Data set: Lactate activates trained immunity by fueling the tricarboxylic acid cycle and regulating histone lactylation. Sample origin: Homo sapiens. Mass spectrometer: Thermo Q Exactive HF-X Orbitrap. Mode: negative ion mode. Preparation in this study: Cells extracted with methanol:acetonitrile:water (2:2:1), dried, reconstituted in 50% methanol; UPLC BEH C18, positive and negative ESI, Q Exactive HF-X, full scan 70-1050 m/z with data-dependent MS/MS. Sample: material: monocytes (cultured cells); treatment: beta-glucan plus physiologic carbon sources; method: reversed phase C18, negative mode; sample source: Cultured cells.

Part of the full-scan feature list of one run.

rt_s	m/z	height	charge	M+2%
347	333.1110	1.1e4	-	-
348	150.0020	1.7e4	-	-
349	129.9758	8.6e4	-	-
349	122.0250	7.1e4	-	-
351	119.9470	5.5e4	-	-
351	165.0409	2.5e4	-	-
351	211.0463	1.4e4	-	-
352	239.1287	1.6e4	1	-
352	130.0874	7.1e4	-	-
352	146.9661	1.3e5	-	-
352	134.0473	4.6e4	-	-
353	333.1109	1.1e4	-	-
354	174.9561	2.4e5	-	-
354	122.0248	7.9e4	-	-
354	130.0874	7.8e4	-	-
354	158.9787	5.0e4	-	-
354	96.9601	2.8e4	-	-
354	297.1341	2.3e4	1	-
354	310.9308	2.0e4	-	-
354	135.0313	1.3e4	-	-
354	140.9860	1.0e4	-	-
354	88.0404	5.6e4	-	-
354	343.1397	1.2e4	-	-
355	145.0507	1.6e4	-	-
356	174.9561	2.2e5	-	-
356	241.0729	6.9e4	1	-
356	152.0354	1.6e4	-	-
356	183.1027	1.6e4	-	-
356	199.1340	1.1e4	-	-
356	122.0248	7.4e4	-	-
356	121.0296	5.5e4	-	-
356	151.0612	1.0e4	-	-
357	160.9770	2.8e4	-	-
357	229.1443	3.9e4	1	-
357	250.0541	1.1e4	-	-
358	146.9661	1.3e5	-	-
358	294.1344	1.9e4	-	-
359	122.0248	7.5e4	-	-
359	228.1603	4.7e4	1	-
360	174.9561	2.3e5	-	-
360	102.9568	1.2e5	-	-
360	122.0248	7.3e4	-	-
360	167.0562	1.6e4	-	-
362	146.9661	1.3e5	-	-
362	167.0714	5.3e4	-	-
362	145.0507	1.7e4	-	-
362	102.9568	1.3e5	-	-
362	92.9280	2.4e4	-	-
363	104.9539	4.1e4	-	-
363	130.0874	7.9e4	-	-
365	145.0507	1.7e4	-	-
365	387.2386	3.6e4	1	-
366	75.0087	7.7e4	-	-
366	253.0504	8.1e4	1	-
367	134.0473	4.5e4	-	-
368	174.9561	2.2e5	-	-
368	260.0958	1.4e4	-	-
369	129.9758	1.0e5	-	-
371	75.0087	7.3e4	-	-
371	183.1027	5.7e4	-	-
371	139.1129	2.2e4	-	-
371	416.8950	1.6e4	-	-
371	146.9660	1.6e5	-	-
371	129.9758	1.0e5	-	-
371	223.0282	7.7e4	1	9
371	122.0248	7.7e4	-	-
371	241.0388	2.4e4	-	-
373	145.0507	1.7e4	-	-
374	152.0354	4.3e4	1	-
374	350.9233	1.5e4	-	-
374	173.1183	2.1e4	-	-
375	129.9758	1.0e5	-	-
375	122.0248	7.8e4	-	-
376	283.1548	1.6e4	-	-
376	280.9202	1.4e4	-	-
377	380.1574	1.4e4	-	-
377	75.0087	8.1e4	-	-
378	174.9561	2.1e5	-	-
378	437.2154	1.5e4	-	-
378	369.2281	1.4e5	-	-
379	370.2314	3.0e4	-	-
379	183.1027	1.7e4	-	-
381	119.9470	5.9e4	-	-
381	165.0558	2.1e4	-	-
381	145.0507	1.7e4	-	-
382	112.0517	2.6e5	-	-
382	75.0087	7.8e4	-	-
382	230.0854	1.3e4	-	-
384	146.9660	1.6e5	-	-
384	88.0404	6.1e4	-	-
384	129.9758	1.0e5	-	-
384	199.1339	1.7e4	-	-
384	97.0118	1.0e4	-	-
384	145.0507	1.7e4	-	-
385	348.9077	1.4e4	-	-
385	104.9539	4.3e4	-	-
386	75.0087	7.2e4	-	-
386	229.0538	4.0e4	1	-
387	145.0507	1.8e4	-	-
387	229.1443	1.3e4	-	-
389	181.0871	1.5e4	-	-
389	223.0283	2.2e5	1	9
389	174.9561	1.9e5	-	-
390	241.0388	6.1e4	1	11
390	224.0278	3.3e4	-	-
390	173.1184	5.6e4	1	-
390	174.9561	2.0e5	-	-
391	135.0313	1.4e4	-	-
391	269.0452	6.4e4	1	-
391	378.9182	1.1e4	-	-
392	254.9262	1.4e4	-	-
393	172.9580	5.4e4	-	-
393	145.0507	1.8e4	-	-
393	374.2407	1.4e4	-	-
393	391.2309	1.3e4	-	-
393	364.2119	1.2e4	-	-
393	122.0248	7.9e4	-	-
393	264.1272	1.0e4	-	-
395	282.9357	2.3e4	-	-
395	129.9758	1.2e5	-	-
395	126.0310	4.1e4	-	-
395	127.0150	3.2e4	-	-
395	135.0313	1.3e4	-	-
395	119.9470	6.2e4	-	-
395	145.0507	1.8e4	-	-
396	273.1704	2.4e4	-	-
397	394.8905	1.2e4	-	-
397	130.9837	1.3e4	-	-
398	124.0404	5.7e4	-	-
398	239.1287	9.7e3	-	-
398	96.9601	4.0e4	-	-
398	146.9614	3.7e4	-	-
398	310.1634	2.7e4	1	-
399	145.0507	1.7e4	-	-
399	1023.5141	1.9e4	2	-
400	116.0717	4.6e4	-	-
400	145.0507	1.7e4	-	-
401	129.9758	9.1e4	-	-
402	232.0436	2.1e5	1	4
402	218.0588	1.8e4	-	-
402	185.1183	1.1e5	1	-
403	227.1288	1.1e5	1	-
403	243.1599	5.1e4	1	-
404	190.9550	4.8e4	-	-
404	370.2316	1.1e4	-	-
405	145.0507	1.7e4	-	-
405	218.9498	7.9e4	-	-
406	151.0262	4.5e4	-	-
407	174.9561	1.9e5	-	-
407	129.9758	1.1e5	-	-
407	119.9470	6.8e4	-	-
408	172.9580	6.0e4	-	-
408	166.0510	1.4e4	-	-
408	484.8821	1.1e4	-	-
409	291.1460	1.1e4	-	-
410	146.9661	1.8e5	-	-
410	122.0248	7.5e4	-	-
410	119.9470	6.8e4	-	-
410	145.0507	2.0e4	-	-
410	277.1443	1.1e4	-	-
410	181.0871	1.5e4	-	-
410	257.1756	1.1e4	-	-
411	145.0507	1.7e4	-	-
412	108.9963	3.9e4	-	-
412	211.0876	1.1e4	-	-
412	371.2438	2.0e4	1	-
413	229.1443	1.5e4	-	-
413	266.0523	1.3e4	-	-
413	122.0248	7.8e4	-	-
413	151.0612	1.1e4	-	-
414	174.9561	1.9e5	-	-
414	130.0874	7.3e4	-	-
414	172.9580	6.5e4	-	-
414	119.9470	6.2e4	-	-
414	327.2176	1.1e4	-	-
414	88.0404	6.0e4	-	-
415	145.0507	1.9e4	-	-
415	122.0248	7.6e4	-	-
415	326.9032	1.4e4	-	-
416	167.0562	1.5e4	-	-
417	119.9470	6.5e4	-	-
417	124.0404	5.8e4	-	-
417	321.0767	1.6e4	1	-
417	135.0313	1.5e4	-	-
418	138.9877	4.4e4	-	-
418	226.9659	1.8e4	-	-
418	173.0179	1.0e4	-	-
418	102.9568	1.6e5	-	-
418	129.9758	1.1e5	-	-
418	135.0313	1.6e4	-	-
420	325.2019	1.7e4	1	-
420	137.9913	1.2e4	-	-
421	174.9562	1.8e5	-	-
421	369.2281	4.9e4	1	-
421	223.0282	2.0e4	-	-
421	324.9139	1.5e4	-	-
422	172.9580	6.6e4	-	-
422	145.0507	2.0e4	-	-
422	129.0194	1.6e4	-	-
423	129.9758	1.1e5	-	-
423	286.9370	4.7e4	-	-
423	354.9246	2.8e4	-	-
423	421.1867	1.8e4	1	-
423	101.9809	1.1e4	-	-
423	190.9550	4.5e4	-	-
423	239.0672	4.0e4	1	-
423	187.1340	1.9e5	1	-
423	197.1183	1.6e4	-	-
424	244.1010	2.8e5	1	4
424	312.0885	1.7e4	-	-
424	166.0510	1.3e4	-	-
424	247.1007	1.3e4	-	-
424	255.1210	1.1e4	-	-
424	383.2438	1.3e5	1	3
424	514.2835	3.4e4	1	-
425	329.2333	2.7e5	1	-
425	145.0507	2.1e4	-	-
425	397.2206	1.7e4	1	-
425	179.0714	1.4e4	-	-
426	129.9758	9.9e4	-	-
426	393.2279	1.3e4	1	-
427	129.9758	1.1e5	-	-
427	344.8958	1.2e4	-	-
428	351.2176	1.5e4	1	-
428	327.2176	1.2e4	-	-
428	392.9014	1.0e4	-	-
428	333.2070	1.0e4	-	-
429	146.9661	1.7e5	-	-
429	172.9580	7.8e4	-	-
429	119.9470	6.8e4	-	-
429	84.9907	3.4e4	-	-
429	211.1339	2.1e4	-	-
429	121.9441	2.9e4	-	-
429	145.0507	2.0e4	-	-
430	126.0310	4.3e4	-	-
430	258.9421	4.0e4	-	-
430	208.9210	1.9e4	-	-
430	119.9470	7.1e4	-	-
430	104.9539	5.1e4	-	-
430	326.9297	2.6e4	-	-
430	336.2058	2.3e4	1	30
430	346.2347	1.7e4	-	-
430	363.2248	1.6e4	-	-
430	209.0852	1.3e4	-	-
430	333.0222	3.2e4	-	-
431	276.9082	1.4e4	-	-
431	465.2078	1.0e4	-	-
432	172.9579	8.1e4	-	-
432	397.2207	2.5e4	-	-
432	223.0282	2.4e4	-	-
432	256.1916	1.2e4	-	-
433	122.0248	8.1e4	-	-
433	140.9857	1.0e4	-	-
433	365.2099	1.1e4	-	-
434	195.9533	1.0e4	-	-
434	88.0404	5.7e4	-	-
434	129.0194	1.6e4	-	-
435	146.9661	1.6e5	-	-
435	187.1340	1.1e5	1	-
435	119.9470	7.1e4	-	-
435	161.0457	4.8e4	-	-
435	248.9602	2.9e4	-	-
435	388.0293	2.2e4	1	-
435	405.0196	1.2e4	-	-
435	99.0088	1.1e4	-	-
435	206.1549	1.0e4	-	-
435	238.9315	1.0e4	-	-
436	288.9527	2.8e4	-	-
436	145.0507	2.0e4	-	-
436	278.1429	1.4e4	-	-
436	172.9580	8.1e4	-	-
437	76.9700	1.3e4	-	-
437	391.2125	3.1e4	1	-
437	135.0313	1.6e4	-	-
437	421.2204	1.1e4	1	-
437	383.2438	2.4e5	1	3
437	353.2332	1.2e5	1	-
437	451.2310	2.3e4	1	-
437	185.1183	1.4e4	-	-
437	519.2179	1.1e4	1	-
437	355.2489	1.0e4	-	-
438	96.9601	3.7e4	-	-
439	92.9280	3.6e4	-	-
440	257.1756	4.0e4	1	-
440	108.9963	4.9e4	-	-
440	172.9580	8.7e4	-	-
440	254.9166	1.5e4	-	-
441	102.9568	1.5e5	-	-
441	129.0194	1.6e4	-	-
441	422.9119	1.2e4	-	-
441	151.0612	1.2e4	-	-
441	146.9661	1.7e5	-	-
441	94.9251	2.3e4	-	-
442	394.9171	1.5e4	-	-
442	351.2175	1.7e4	-	-
442	311.1862	1.0e4	-	-
443	344.1536	1.8e4	-	-
444	244.1011	1.0e5	1	-
445	329.2332	1.3e5	1	-
445	151.0262	3.0e4	-	-
445	167.0562	1.6e4	-	-
446	356.1713	2.2e5	1	-
446	73.2952	1.9e5	-	-
446	429.1504	1.8e5	1	-
446	609.3423	1.6e5	1	8
446	130.0874	7.0e4	-	-
446	383.1450	4.5e4	1	-
446	497.1375	4.5e4	1	-
446	73.5461	3.7e4	-	-
446	451.1322	3.4e4	1	-
446	419.1216	2.9e4	-	-
446	377.1580	2.6e4	-	-
446	192.1156	2.5e4	-	-
446	145.0507	2.2e4	-	-
446	237.1128	2.2e4	-	-
446	491.1211	1.8e4	-	-
446	407.1686	1.6e4	1	-
446	292.8345	1.5e4	-	-
446	446.1407	1.2e4	-	-
446	461.0876	1.2e4	-	-
446	73.5467	1.1e4	-	-
446	339.1782	1.1e4	-	-
446	529.0745	1.1e4	-	-
446	151.0612	1.1e4	-	-
446	220.1466	1.7e5	-	-
446	351.1343	1.5e5	1	28
446	122.0249	7.3e4	1	-
446	73.2959	5.7e4	-	-
446	96.9601	4.1e4	-	-
446	309.1706	2.8e4	1	-
446	677.3313	2.7e4	1	-
446	207.0510	2.0e4	-	-
446	393.1003	1.9e4	-	-
446	519.1191	1.6e4	-	-
446	423.1334	1.5e4	-	-
446	487.1086	1.5e4	-	-
446	565.1260	1.5e4	-	-
446	337.1825	1.3e4	-	-
446	293.5190	1.2e4	-	-
446	315.1572	1.2e4	-	-
446	177.0922	1.1e4	-	-
446	294.1679	1.1e4	-	-
446	413.1248	1.0e4	-	-
447	161.0457	4.8e4	-	-
447	213.1496	1.6e4	-	-
447	129.0194	1.5e4	-	-
447	88.0404	5.1e4	-	-
447	134.0473	4.9e4	-	-
447	353.2333	3.4e4	-	-
448	193.0870	8.9e4	1	-
448	297.0468	2.9e4	-	-
449	241.1444	1.1e4	-	-
449	134.8649	1.0e4	-	-
450	239.1288	2.2e5	1	-
450	195.1390	6.3e4	1	-
450	120.9771	1.0e4	-	-
451	121.9441	2.1e4	-	-
451	143.9157	1.7e4	-	-
452	129.9758	9.5e4	-	-
452	426.1451	4.5e4	1	-
452	416.1163	2.7e4	1	42
452	295.1826	1.4e4	-	-
452	151.0613	1.1e4	-	-
452	123.0120	1.6e4	-	-
453	258.9421	4.0e4	-	-
453	208.9211	1.4e4	-	-
453	276.9082	1.2e4	-	-
453	122.0248	7.5e4	-	-
453	92.9280	2.7e4	-	-
453	351.2175	2.4e4	1	-
453	416.8950	1.0e4	-	-
454	394.9171	1.5e4	-	-
455	104.9539	4.5e4	-	-
455	102.9568	1.4e5	-	-
455	354.9247	2.2e4	-	-
455	343.1697	1.5e4	-	-
455	326.9297	2.3e4	-	-
456	92.9280	3.0e4	-	-
456	309.1706	1.2e5	1	-
456	223.1338	1.8e4	-	-
457	146.9661	9.1e4	-	-
457	333.2070	1.8e4	1	-
458	119.0350	4.1e4	-	-
458	374.2447	2.3e4	1	-
458	258.1166	1.5e4	-	-
458	437.2402	1.0e4	-	-
458	116.0717	4.4e4	-	-
458	420.2501	3.7e4	1	-
458	325.2020	2.0e4	-	-
458	211.1338	1.3e4	-	-
459	298.0463	1.7e4	-	-
459	351.0343	1.1e4	-	-
459	451.2699	9.9e3	-	-
460	353.2332	2.3e5	1	-
460	297.0469	9.6e4	-	-
460	301.1208	8.6e4	1	-
460	285.2068	3.3e4	1	-
460	349.2019	1.4e4	-	-
460	375.2175	1.4e4	-	-
460	421.2205	1.2e4	-	-
